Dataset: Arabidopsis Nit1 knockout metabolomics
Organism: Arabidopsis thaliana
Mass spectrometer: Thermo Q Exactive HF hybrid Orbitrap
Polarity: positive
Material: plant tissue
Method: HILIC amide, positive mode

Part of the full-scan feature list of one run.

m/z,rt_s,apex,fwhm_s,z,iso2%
416.177,488,3.5e6,2,1,-
112.087,488,3.5e6,4,1,-
217.119,488,3.4e6,3,1,-
435.090,488,3.1e6,4,1,-
176.104,488,2.2e6,9,-,-
349.209,488,2.1e6,2,1,-
84.045,488,2.1e6,7,-,-
516.193,488,2.0e6,3,1,-
419.117,488,2.0e6,4,-,-
414.161,488,2.0e6,4,-,-
335.074,488,1.8e6,3,-,-
356.119,488,1.8e6,5,-,-
357.214,488,1.7e6,6,1,-
426.118,488,1.7e6,3,1,-
252.127,488,1.5e6,6,1,-
272.161,488,1.1e6,2,-,-
278.106,488,1.1e6,3,-,-
100.076,489,7.3e6,4,-,-
329.135,489,1.6e6,2,-,-
199.189,489,1.3e6,47,-,-
419.145,489,2.1e6,2,1,-
494.188,489,1.2e6,3,-,-
187.108,490,6.3e6,3,-,-
164.071,490,3.7e6,3,-,-
177.087,490,3.6e6,4,1,-
222.080,490,2.4e6,4,-,-
306.049,490,2.0e6,3,-,-
162.095,490,1.9e6,4,-,-
306.148,490,1.9e6,3,1,-
219.098,490,8.3e6,5,1,-
203.114,490,7.2e6,3,1,-
90.055,490,4.9e6,5,1,-
260.113,490,1.5e6,5,-,-
259.093,490,1.3e6,3,-,-
229.130,491,1.2e6,3,-,-
259.043,491,1.1e6,7,-,-
286.092,491,3.7e6,5,-,-
249.108,491,3.4e6,7,1,-
184.072,491,2.9e6,3,1,-
120.072,491,1.6e6,2,-,-
229.032,491,1.6e6,2,-,-
275.017,491,1.4e6,7,-,-
245.006,491,1.4e6,2,-,-
220.064,491,1.3e6,4,-,-
319.096,491,2.3e6,2,1,-
277.103,491,2.0e6,3,-,-
232.120,492,1.2e6,13,-,-
247.129,492,4.3e6,2,1,-
279.127,492,1.8e6,5,-,-
349.172,492,1.6e6,5,1,-
234.098,492,1.1e6,5,-,-
240.207,492,1.1e6,3,-,-
135.085,493,7.3e6,1,1,-
261.108,493,2.3e6,2,-,-
307.133,493,1.6e6,3,-,-
164.092,493,1.1e6,4,-,-
71.049,493,1.6e6,3,-,-
352.066,493,9.7e5,5,-,-
502.262,494,3.1e6,3,1,-
100.076,494,7.6e6,4,-,-
161.092,494,3.7e6,5,-,-
74.060,495,3.5e6,4,-,-
346.055,495,1.5e6,3,-,-
287.135,495,1.2e6,4,-,-
336.092,495,1.1e6,4,-,-
64.019,495,6.0e6,4,-,-
64.020,495,4.0e6,4,-,-
73.029,495,2.0e6,4,-,-
197.173,495,2.0e6,51,-,-
170.165,496,5.0e6,3,1,-
331.150,496,3.7e6,3,1,-
118.086,496,3.0e6,13,-,-
245.161,496,2.5e6,4,1,-
100.076,496,7.3e6,2,-,-
388.135,496,2.8e6,3,1,-
488.210,496,1.6e6,2,-,-
207.080,497,1.9e6,3,-,-
289.122,497,1.6e6,2,-,-
102.128,497,1.1e6,3,-,-
124.087,497,3.6e6,3,-,-
70.065,497,2.2e6,3,-,-
139.087,497,1.2e6,3,-,-
125.071,497,1.1e6,4,-,-
146.165,497,9.6e5,11,-,-
152.057,498,8.4e6,6,1,-
312.130,498,7.2e6,2,1,-
176.105,498,2.1e6,3,-,-
233.121,498,1.6e6,7,-,-
100.076,498,6.7e6,3,-,-
85.028,498,4.0e6,1,-,-
517.224,498,1.2e6,2,-,-
254.114,498,1.8e6,3,-,-
462.182,499,3.9e6,3,1,-
116.071,499,3.7e6,3,-,-
361.070,499,1.4e6,2,-,-
515.260,499,1.2e6,2,-,-
252.090,499,1.1e6,4,-,-
381.080,499,8.0e6,9,1,7
400.145,499,5.2e6,2,1,-
259.081,499,4.5e6,5,1,-
342.140,499,3.5e6,2,-,-
256.102,499,3.5e6,3,-,-
239.059,499,2.8e6,3,1,-
238.092,499,2.3e6,3,-,-
176.092,499,2.0e6,5,1,-
109.029,499,2.0e6,4,-,-
308.098,499,1.6e6,2,-,-
580.209,499,1.5e6,2,1,-
204.087,499,1.3e6,3,-,-
527.158,499,1.2e6,3,1,-
271.081,499,1.2e6,4,-,-
522.203,499,1.1e6,3,-,-
274.092,499,1.1e6,6,-,-
198.097,500,7.3e6,4,1,-
263.088,500,4.9e6,2,1,11
69.034,500,4.1e6,3,-,-
307.103,500,3.8e6,4,1,-
99.044,500,3.1e6,5,-,-
90.036,500,2.8e6,4,-,-
358.135,500,1.9e6,4,1,62
90.037,500,1.6e6,4,-,-
115.039,500,1.4e6,3,-,-
347.095,500,1.1e6,2,-,-
277.092,500,1.0e6,4,-,-
300.129,500,3.0e6,4,1,-
168.066,500,1.3e6,5,-,-
265.122,500,1.2e6,3,-,-
550.177,500,9.6e5,2,-,-
234.097,500,3.0e6,4,1,-
340.124,500,2.6e6,4,1,-
246.145,500,1.7e6,3,-,-
261.108,501,1.9e6,3,1,-
252.144,501,1.9e6,3,1,-
143.154,501,3.6e6,3,-,-
144.066,502,6.2e6,3,1,-
222.080,502,6.0e6,6,-,-
504.193,502,4.0e6,3,1,-
263.124,502,2.9e6,5,1,-
174.088,502,1.8e6,4,-,-
130.086,502,1.3e6,3,-,-
209.045,502,1.1e6,4,-,-
148.079,502,3.8e6,3,1,-
466.119,502,2.7e6,2,1,-
616.151,502,2.0e6,2,1,-
552.157,502,1.4e6,2,1,-
330.140,502,1.1e6,10,-,-
84.081,502,1.1e6,3,-,-
429.043,503,8.6e6,2,1,7
245.113,503,7.9e6,2,1,-
230.079,503,6.2e6,2,1,-
195.069,503,5.6e6,3,1,-
413.069,503,3.7e6,2,1,-
275.135,503,2.1e6,2,-,-
210.080,503,2.1e6,5,-,-
354.079,503,1.7e6,2,1,-
245.124,503,1.7e6,3,-,-
244.166,503,1.5e6,4,-,-
220.082,503,1.5e6,3,-,-
388.182,503,1.5e6,7,1,-
175.071,503,1.4e6,2,-,-
379.104,503,1.3e6,2,-,-
124.039,503,6.4e6,2,-,-
178.108,503,2.3e6,2,-,-
231.182,503,1.5e6,3,-,-
390.161,503,1.4e6,3,-,-
228.054,503,1.0e6,3,-,-
231.171,503,1.0e6,2,-,-
85.029,504,7.3e6,3,-,-
153.076,504,4.6e6,3,1,13
315.129,504,2.1e6,4,-,-
117.055,504,1.6e6,3,-,-
390.086,504,2.4e6,3,1,-
184.108,504,1.5e6,3,-,-
353.085,504,9.5e5,4,-,-
244.129,504,7.4e6,3,1,-
128.071,504,3.5e6,3,1,-
400.145,504,3.2e6,4,-,-
284.116,504,2.3e6,5,1,-
730.168,504,1.9e6,2,1,-
337.111,504,1.8e6,4,-,-
370.098,504,1.2e6,2,-,-
173.092,505,5.6e6,3,1,-
192.100,505,2.5e6,3,-,-
62.060,505,1.2e6,3,-,-
251.124,505,9.5e5,4,-,-
252.144,505,2.0e6,3,-,-
157.061,506,1.1e6,6,-,-
100.076,506,7.0e6,13,-,-
187.108,506,4.4e6,2,-,-
192.087,506,4.2e6,2,-,-
198.089,506,2.6e6,5,-,-
146.142,507,7.4e6,3,1,-
72.081,507,2.1e6,2,-,-
286.151,507,1.4e6,3,-,-
74.071,507,1.2e6,3,-,-
278.117,507,9.8e5,2,-,-
128.118,507,8.2e6,3,1,-
198.124,507,4.7e6,3,-,-
180.069,507,3.6e6,3,-,-
114.103,507,2.7e6,3,-,-
402.248,508,7.4e6,2,-,-
296.066,508,4.2e6,3,-,-
125.000,509,7.9e6,4,-,-
184.073,509,5.8e6,5,-,-
280.093,509,4.7e6,5,-,-
253.117,509,4.2e6,5,-,-
263.252,509,4.2e6,5,-,-
169.058,509,3.2e6,5,-,-
98.984,509,2.9e6,2,-,-
64.777,509,2.7e6,5,-,-
64.778,509,2.1e6,4,-,-
71.073,509,1.1e6,4,-,-
393.127,509,5.7e6,4,1,-
259.253,509,2.5e6,3,-,-
256.974,509,2.3e6,4,-,-
102.055,509,4.7e6,8,-,-
293.146,509,4.2e6,4,-,-
263.249,509,2.7e6,3,-,-
253.120,509,2.6e6,5,-,-
144.922,509,1.9e6,8,-,-
147.567,509,1.3e6,3,-,-
171.076,510,5.0e6,5,-,-
149.280,510,2.4e6,5,-,-
144.921,510,2.1e6,2,-,-
135.081,510,5.7e6,8,-,-
185.032,510,1.8e6,2,-,-
258.076,511,1.4e6,2,-,-
226.192,511,1.3e6,2,-,-
356.119,512,4.2e6,2,-,-
485.162,512,1.8e6,3,-,-
147.090,512,1.8e6,7,-,-
316.187,512,1.7e6,2,-,-
258.145,512,1.5e6,2,-,-
298.132,512,1.0e6,3,-,-
345.095,512,1.0e6,3,-,-
130.054,512,8.7e6,5,-,-
130.056,512,4.1e6,5,-,-
344.091,513,6.9e6,4,-,-
278.117,513,4.2e6,4,-,-
130.058,513,2.2e6,7,-,-
147.045,513,2.1e6,4,-,-
258.217,513,2.0e6,3,-,-
147.569,513,1.6e6,6,-,-
146.587,513,1.6e6,8,-,-
147.061,513,1.2e6,6,-,-
130.024,513,1.2e6,3,-,-
212.176,513,6.7e6,3,-,-
117.030,513,3.9e6,3,-,-
178.059,513,1.4e6,3,-,-
444.135,513,1.2e6,2,-,-
323.131,514,3.1e6,4,-,-
230.187,514,1.7e6,3,-,-
130.045,514,2.9e6,3,-,-
107.047,514,1.8e6,3,-,-
258.184,514,1.1e6,3,-,-
244.129,515,3.8e6,3,-,-
83.060,515,2.2e6,4,-,-
346.125,515,2.0e6,3,-,-
261.108,515,1.6e6,3,-,-
375.099,515,1.5e6,3,-,-
125.000,515,1.4e6,3,-,-
149.083,515,1.1e6,2,-,-
258.033,515,1.0e6,2,-,-
328.126,515,2.3e6,3,-,-
129.066,515,1.7e6,11,-,-
221.113,515,1.4e6,3,-,-
245.113,515,9.7e5,4,-,-
198.089,515,8.4e6,7,-,-
266.124,515,7.7e6,4,1,-
265.103,515,5.1e6,4,-,-
199.044,515,4.8e6,4,-,-
215.018,515,3.4e6,4,-,-
256.130,515,3.2e6,4,-,-
286.213,515,2.9e6,2,-,-
457.112,515,2.6e6,4,1,-
230.114,515,2.5e6,3,-,-
293.135,515,2.4e6,3,-,-
294.166,515,1.6e6,3,-,-
142.098,515,1.4e6,6,-,-
249.108,515,1.2e6,2,-,-
235.093,515,1.1e6,3,-,-
152.092,515,1.1e6,4,-,-
172.072,515,9.9e5,3,-,-
231.145,516,5.2e6,3,-,-
288.142,516,1.8e6,2,-,-
439.132,516,1.5e6,2,-,-
274.094,516,1.4e6,2,-,-
247.093,516,1.3e6,3,-,-
280.139,516,1.3e6,3,-,-
242.187,516,2.1e6,3,-,-
309.116,517,3.0e6,3,-,-
138.596,517,2.0e6,3,-,-
171.017,517,3.5e6,3,-,-
276.185,517,2.0e6,3,-,-
157.061,517,1.4e6,6,-,-
74.024,518,6.5e6,3,-,-
70.029,518,4.3e6,3,-,-
131.205,518,1.4e6,3,-,-
134.956,518,1.4e6,2,-,-
265.114,518,7.9e6,3,-,-
98.024,518,3.1e6,3,-,-
155.043,518,6.4e6,5,-,-
360.140,518,1.4e6,3,-,-
499.135,519,3.5e6,2,-,-
475.177,519,2.9e6,4,-,-
268.085,519,2.5e6,5,-,-
163.071,519,1.6e6,4,-,-
163.079,519,1.5e6,5,-,-
129.055,519,1.1e6,3,-,-
421.103,519,1.0e6,1,-,-
133.483,519,1.0e6,3,-,-
240.090,519,2.3e6,6,-,-
381.080,519,1.1e6,6,-,-
147.084,519,1.0e6,3,-,-
280.114,520,1.2e6,3,-,-
132.639,520,9.9e5,3,-,-
147.565,520,2.2e6,2,-,-
105.074,520,1.7e6,3,-,-
216.097,520,1.1e6,4,-,-
87.063,520,1.8e6,3,-,-
150.073,520,1.5e6,3,-,-
149.058,521,7.5e6,3,-,-
385.129,521,7.1e6,4,-,-
133.068,521,5.1e6,3,-,-
131.034,521,4.4e6,3,-,-
171.076,521,3.9e6,3,-,-
279.101,521,3.4e6,2,1,-
250.075,521,3.1e6,5,-,-
148.557,521,2.9e6,3,-,-
85.028,521,2.6e6,3,-,-
365.106,521,2.3e6,7,-,-
144.066,521,1.9e6,9,-,-
153.092,521,1.9e6,3,-,-
490.177,521,1.8e6,3,-,-
150.285,521,1.4e6,4,-,-
361.183,521,1.3e6,2,-,-
150.287,521,2.8e6,3,-,-
145.883,521,2.7e6,3,-,-
352.117,521,1.7e6,2,-,-
131.047,521,1.6e6,3,-,-
231.145,521,1.4e6,2,-,-
375.188,521,1.2e6,2,-,-
218.114,521,4.6e6,3,-,-
264.108,521,4.1e6,3,-,-
425.203,521,1.5e6,5,-,-
71.521,521,1.5e6,3,-,-
296.134,522,2.3e6,8,-,-
217.130,522,1.7e6,3,-,-
214.166,523,7.2e6,3,1,-
172.145,523,3.3e6,2,-,-
133.097,523,2.5e6,1,-,-
201.160,523,1.6e6,3,-,-
116.071,523,7.3e6,6,1,-
214.059,523,7.1e6,4,1,7
177.100,523,6.4e6,4,-,-
321.177,523,4.9e6,4,-,-
115.087,523,3.7e6,4,-,-
114.055,523,2.8e6,4,-,-
368.734,523,2.7e6,3,2,-
160.074,523,1.9e6,4,-,-
158.093,523,1.6e6,4,-,-
173.283,523,9.9e5,2,-,-
185.165,523,2.0e6,2,-,-
218.066,523,1.7e6,3,-,-
142.098,523,1.4e6,3,-,-
373.181,523,1.0e6,2,-,-
198.085,524,7.2e6,3,-,-
280.085,524,6.1e6,3,1,-
232.202,524,5.9e6,2,1,-
70.065,524,3.9e6,3,-,-
133.097,524,2.5e6,3,-,-
130.098,524,1.8e6,4,-,-
441.155,524,1.3e6,3,-,-
177.087,524,1.1e6,4,-,-
98.060,524,9.6e5,7,-,-
100.076,524,8.1e6,12,-,-
147.149,524,9.9e5,2,-,-
88.076,525,3.9e6,16,-,-
280.144,525,2.7e6,3,2,-
198.097,525,2.3e6,6,-,-
261.156,525,1.1e6,3,-,-
291.130,525,4.2e6,3,1,-
250.092,525,1.5e6,5,-,-
456.163,525,1.0e6,4,-,-
171.149,525,6.6e6,2,1,-
277.140,525,4.9e6,3,1,-
301.170,525,4.1e6,4,1,-
202.166,525,3.1e6,3,-,-
189.173,525,2.4e6,2,-,-
391.159,525,2.1e6,2,-,-
315.101,525,1.8e6,5,-,-
146.081,525,1.8e6,8,-,-
238.092,525,1.5e6,8,-,-
175.119,525,1.4e6,8,-,-
254.019,525,1.3e6,3,-,-
230.114,525,1.2e6,2,-,-
238.045,525,1.1e6,4,-,-
431.119,526,2.9e6,3,1,-
230.133,526,2.4e6,6,-,-
198.053,526,1.4e6,3,-,-
